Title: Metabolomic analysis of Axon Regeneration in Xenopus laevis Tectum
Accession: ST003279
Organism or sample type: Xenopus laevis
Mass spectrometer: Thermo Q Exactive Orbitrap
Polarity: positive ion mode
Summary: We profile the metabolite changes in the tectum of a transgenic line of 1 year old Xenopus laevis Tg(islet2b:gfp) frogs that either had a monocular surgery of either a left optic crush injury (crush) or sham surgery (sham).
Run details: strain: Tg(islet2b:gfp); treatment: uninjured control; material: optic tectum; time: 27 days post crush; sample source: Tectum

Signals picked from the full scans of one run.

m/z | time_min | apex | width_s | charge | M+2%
353.144 | 4.08 | 3.9e5 | 4 | 1 | -
143.118 | 4.08 | 3.8e5 | 4 | - | -
261.130 | 4.08 | 3.7e5 | 4 | - | -
246.206 | 4.08 | 3.7e5 | 4 | 1 | -
168.113 | 4.08 | 3.6e5 | 4 | - | -
532.382 | 4.08 | 3.6e5 | 4 | 1 | -
195.149 | 4.08 | 3.6e5 | 5 | 1 | -
313.197 | 4.08 | 3.5e5 | 4 | 1 | -
115.123 | 4.08 | 3.4e5 | 4 | - | -
296.294 | 4.08 | 3.3e5 | 5 | - | -
69.045 | 4.08 | 3.3e5 | 4 | - | -
208.117 | 4.08 | 3.2e5 | 5 | - | -
228.268 | 4.08 | 3.2e5 | 4 | - | -
116.107 | 4.08 | 3.2e5 | 4 | - | -
313.320 | 4.08 | 3.2e5 | 4 | 1 | -
300.201 | 4.08 | 3.2e5 | 4 | 1 | -
664.461 | 4.08 | 3.1e5 | 4 | 1 | -
87.100 | 4.08 | 3.0e5 | 5 | - | -
346.309 | 4.08 | 3.0e5 | 4 | - | -
127.123 | 4.08 | 3.0e5 | 5 | 1 | -
114.128 | 4.08 | 2.9e5 | 4 | - | -
123.079 | 4.08 | 2.9e5 | 4 | - | -
312.289 | 4.08 | 2.8e5 | 4 | - | -
314.304 | 4.08 | 2.8e5 | 5 | - | -
349.182 | 4.08 | 2.8e5 | 4 | 1 | -
308.242 | 4.08 | 2.7e5 | 5 | 1 | -
203.175 | 4.08 | 2.7e5 | 4 | - | -
388.253 | 4.08 | 2.7e5 | 5 | 1 | -
239.224 | 4.08 | 2.7e5 | 5 | - | -
380.212 | 4.08 | 2.6e5 | 4 | 1 | -
271.273 | 4.08 | 2.5e5 | 4 | - | -
432.279 | 4.08 | 2.5e5 | 4 | - | -
193.133 | 4.08 | 2.5e5 | 4 | - | -
166.122 | 4.08 | 2.4e5 | 5 | - | -
318.278 | 4.08 | 2.4e5 | 4 | - | -
141.102 | 4.08 | 2.3e5 | 4 | - | -
140.143 | 4.08 | 2.3e5 | 4 | - | -
488.356 | 4.08 | 2.2e5 | 4 | - | -
144.138 | 4.08 | 2.2e5 | 4 | - | -
368.424 | 4.08 | 2.1e5 | 4 | - | -
99.092 | 4.08 | 2.1e5 | 4 | - | -
101.107 | 4.08 | 2.0e5 | 4 | - | -
708.487 | 4.08 | 2.0e5 | 4 | - | -
270.314 | 4.08 | 2.0e5 | 4 | - | -
493.312 | 4.08 | 1.9e5 | 4 | - | -
336.273 | 4.08 | 1.8e5 | 5 | - | -
270.278 | 4.08 | 1.7e5 | 4 | - | -
476.305 | 4.08 | 1.7e5 | 4 | 1 | -
581.364 | 4.08 | 1.7e5 | 4 | - | -
331.208 | 4.08 | 1.7e5 | 4 | - | -
277.113 | 4.08 | 1.7e5 | 4 | - | -
183.162 | 4.08 | 1.7e5 | 4 | - | -
159.112 | 4.08 | 1.7e5 | 4 | - | -
121.974 | 4.08 | 1.7e5 | 5 | - | -
299.305 | 4.08 | 1.7e5 | 4 | - | -
324.150 | 4.08 | 1.6e5 | 4 | - | -
130.122 | 4.08 | 1.6e5 | 4 | - | -
255.156 | 4.08 | 1.6e5 | 5 | - | -
211.193 | 4.08 | 1.6e5 | 4 | - | -
160.133 | 4.08 | 1.6e5 | 4 | - | -
566.344 | 4.08 | 1.6e5 | 4 | - | -
196.144 | 4.08 | 1.6e5 | 4 | - | -
116.143 | 4.08 | 1.6e5 | 4 | - | -
210.159 | 4.08 | 1.5e5 | 6 | - | -
144.982 | 4.08 | 1.5e5 | 6 | - | -
520.331 | 4.08 | 1.5e5 | 4 | - | -
132.102 | 4.08 | 1.5e5 | 5 | - | -
393.208 | 4.08 | 1.5e5 | 4 | - | -
315.263 | 4.08 | 1.5e5 | 4 | - | -
326.377 | 4.08 | 1.4e5 | 4 | - | -
444.330 | 4.08 | 1.4e5 | 4 | - | -
85.076 | 4.08 | 1.4e5 | 4 | - | -
254.159 | 4.08 | 1.4e5 | 4 | - | -
537.338 | 4.08 | 1.4e5 | 4 | - | -
312.361 | 4.08 | 1.3e5 | 6 | - | -
126.128 | 4.08 | 1.3e5 | 5 | - | -
345.310 | 4.08 | 1.3e5 | 4 | - | -
109.076 | 4.08 | 1.3e5 | 5 | - | -
489.360 | 4.08 | 1.3e5 | 4 | - | -
449.286 | 4.08 | 1.3e5 | 5 | - | -
285.327 | 4.08 | 1.2e5 | 5 | - | -
522.317 | 4.08 | 1.2e5 | 4 | - | -
153.090 | 4.11 | 2.2e5 | 7 | - | -
117.113 | 4.22 | 1.2e5 | 7 | - | -
74.097 | 4.25 | 8.9e5 | 6 | - | -
100.112 | 4.27 | 3.7e5 | 16 | - | -
202.179 | 4.32 | 1.1e6 | 9 | 1 | -
337.145 | 4.32 | 6.2e5 | 9 | - | -
117.113 | 4.32 | 4.6e5 | 4 | - | -
212.152 | 4.32 | 2.5e5 | 9 | 1 | 33
158.153 | 4.32 | 1.6e5 | 10 | - | -
118.086 | 4.32 | 1.5e5 | 7 | - | -
332.330 | 4.37 | 8.1e5 | 4 | 1 | 3
304.299 | 4.37 | 8.0e5 | 4 | 1 | 3
256.299 | 4.37 | 7.8e5 | 4 | 1 | -
298.309 | 4.37 | 7.2e5 | 4 | 1 | -
117.113 | 4.37 | 6.6e5 | 4 | 1 | 3
282.314 | 4.37 | 3.8e5 | 4 | 1 | 16
167.154 | 4.37 | 3.6e5 | 4 | 1 | -
300.325 | 4.37 | 3.5e5 | 4 | 1 | -
168.126 | 4.37 | 3.5e5 | 7 | - | -
125.107 | 4.37 | 3.4e5 | 7 | - | -
318.291 | 4.37 | 2.2e5 | 4 | 1 | 24
139.123 | 4.37 | 2.0e5 | 9 | - | -
114.111 | 4.37 | 1.9e5 | 7 | - | -
146.117 | 4.37 | 1.9e5 | 4 | - | -
176.139 | 4.37 | 1.8e5 | 4 | 1 | -
360.361 | 4.37 | 1.8e5 | 4 | 1 | -
305.156 | 4.37 | 1.5e5 | 4 | 1 | -
88.076 | 4.37 | 1.5e5 | 4 | - | -
160.133 | 4.37 | 1.5e5 | 7 | 1 | 9
338.148 | 4.37 | 1.3e5 | 7 | 1 | -
168.113 | 4.37 | 1.3e5 | 7 | - | -
263.088 | 4.37 | 1.3e5 | 4 | 1 | -
170.123 | 4.37 | 1.2e5 | 7 | - | -
129.102 | 4.37 | 1.2e5 | 7 | - | -
104.107 | 4.46 | 1.1e6 | 3 | 1 | -
155.087 | 4.46 | 9.8e5 | 4 | 1 | -
202.179 | 4.46 | 7.6e5 | 4 | 1 | -
332.330 | 4.46 | 5.9e5 | 4 | 1 | 3
304.299 | 4.46 | 5.8e5 | 4 | 1 | -
117.113 | 4.46 | 5.7e5 | 4 | - | -
256.299 | 4.46 | 5.7e5 | 4 | 1 | -
298.309 | 4.46 | 5.6e5 | 4 | 1 | -
232.115 | 4.46 | 5.0e5 | 4 | 1 | -
168.126 | 4.46 | 3.8e5 | 4 | 1 | 34
300.325 | 4.46 | 2.7e5 | 4 | 1 | -
102.091 | 4.46 | 2.7e5 | 5 | - | -
282.314 | 4.46 | 2.5e5 | 4 | 1 | 9
97.076 | 4.46 | 2.2e5 | 6 | - | -
86.097 | 4.46 | 2.2e5 | 5 | 1 | -
212.152 | 4.46 | 1.9e5 | 4 | - | -
318.291 | 4.46 | 1.6e5 | 4 | 1 | 33
196.205 | 4.46 | 1.5e5 | 6 | - | -
360.361 | 4.46 | 1.4e5 | 4 | 1 | -
157.097 | 4.46 | 1.3e5 | 4 | - | -
100.112 | 4.50 | 1.7e5 | 10 | - | -
104.107 | 4.60 | 1.0e6 | 3 | - | -
105.042 | 4.60 | 4.7e5 | 9 | 1 | -
79.990 | 4.60 | 1.6e5 | 4 | - | -
86.097 | 4.60 | 1.6e5 | 4 | - | -
102.091 | 4.60 | 1.5e5 | 5 | - | -
153.090 | 4.62 | 1.0e6 | 5 | 1 | -
111.092 | 4.62 | 3.1e5 | 7 | - | -
298.309 | 4.62 | 1.9e5 | 5 | 1 | -
232.115 | 4.62 | 1.8e5 | 4 | 1 | -
74.097 | 4.65 | 1.3e6 | 5 | - | -
74.097 | 4.71 | 1.5e6 | 8 | - | -
104.107 | 4.76 | 1.3e6 | 4 | 1 | 1
118.123 | 4.77 | 2.4e5 | 3 | - | -
105.110 | 4.79 | 3.9e5 | 4 | 1 | -
83.061 | 4.79 | 2.2e5 | 4 | - | -
86.097 | 4.79 | 1.5e5 | 4 | - | -
74.097 | 4.81 | 7.0e5 | 6 | - | -
104.107 | 4.84 | 1.3e6 | 3 | - | -
74.097 | 4.90 | 8.2e5 | 7 | - | -
118.122 | 4.90 | 2.3e5 | 4 | - | -
232.115 | 4.90 | 1.4e5 | 4 | - | -
83.061 | 4.91 | 2.8e5 | 4 | 1 | -
79.990 | 4.91 | 1.8e5 | 4 | - | -
210.133 | 4.95 | 6.5e5 | 7 | 1 | 1
232.115 | 4.95 | 3.2e5 | 3 | 1 | -
118.123 | 4.95 | 3.0e5 | 5 | - | -
304.299 | 4.95 | 2.0e5 | 7 | 1 | 2
111.092 | 4.95 | 2.0e5 | 4 | - | -
332.330 | 4.95 | 2.0e5 | 7 | 1 | -
256.299 | 4.95 | 1.9e5 | 7 | 1 | -
298.309 | 4.95 | 1.8e5 | 7 | 1 | -
273.166 | 4.95 | 1.5e5 | 7 | 1 | -
134.117 | 4.95 | 1.3e5 | 7 | - | -
153.090 | 4.95 | 1.3e5 | 6 | - | -
313.197 | 4.95 | 1.2e5 | 8 | - | -
74.097 | 4.97 | 6.7e5 | 4 | - | -
104.107 | 5.14 | 9.5e5 | 3 | 1 | -
74.097 | 5.14 | 1.4e5 | 3 | - | -
74.097 | 5.16 | 1.4e5 | 4 | - | -
104.107 | 5.18 | 1.2e6 | 5 | 1 | -
284.330 | 5.18 | 6.4e5 | 7 | 1 | 2
104.107 | 5.21 | 8.0e5 | 4 | - | -
284.330 | 5.37 | 4.1e5 | 8 | 1 | -
226.951 | 5.39 | 1.3e5 | 4 | 1 | -
105.042 | 5.44 | 4.6e5 | 7 | - | -
284.330 | 5.46 | 2.5e5 | 4 | 1 | -
226.950 | 5.46 | 1.3e5 | 4 | - | -
105.042 | 5.82 | 6.2e5 | 6 | 1 | -
104.107 | 5.82 | 2.2e5 | 4 | - | -
104.107 | 5.98 | 1.9e5 | 4 | 1 | -
284.330 | 6.05 | 7.5e5 | 4 | 1 | 2
232.115 | 6.05 | 2.1e5 | 5 | 1 | 1
104.107 | 6.05 | 1.3e5 | 4 | - | -
284.330 | 6.24 | 4.7e5 | 5 | 1 | 2
113.107 | 6.36 | 1.4e5 | 3 | - | -
284.330 | 6.45 | 7.1e5 | 4 | 1 | 2
113.107 | 6.45 | 1.8e5 | 4 | 1 | -
74.097 | 6.45 | 1.7e5 | 3 | 1 | -
232.115 | 6.45 | 1.3e5 | 5 | 1 | -
284.330 | 6.59 | 4.1e5 | 4 | 1 | 2
284.330 | 6.66 | 5.0e5 | 4 | 1 | 2
105.042 | 6.69 | 5.7e5 | 4 | 1 | -
74.097 | 6.69 | 1.3e5 | 5 | 1 | -
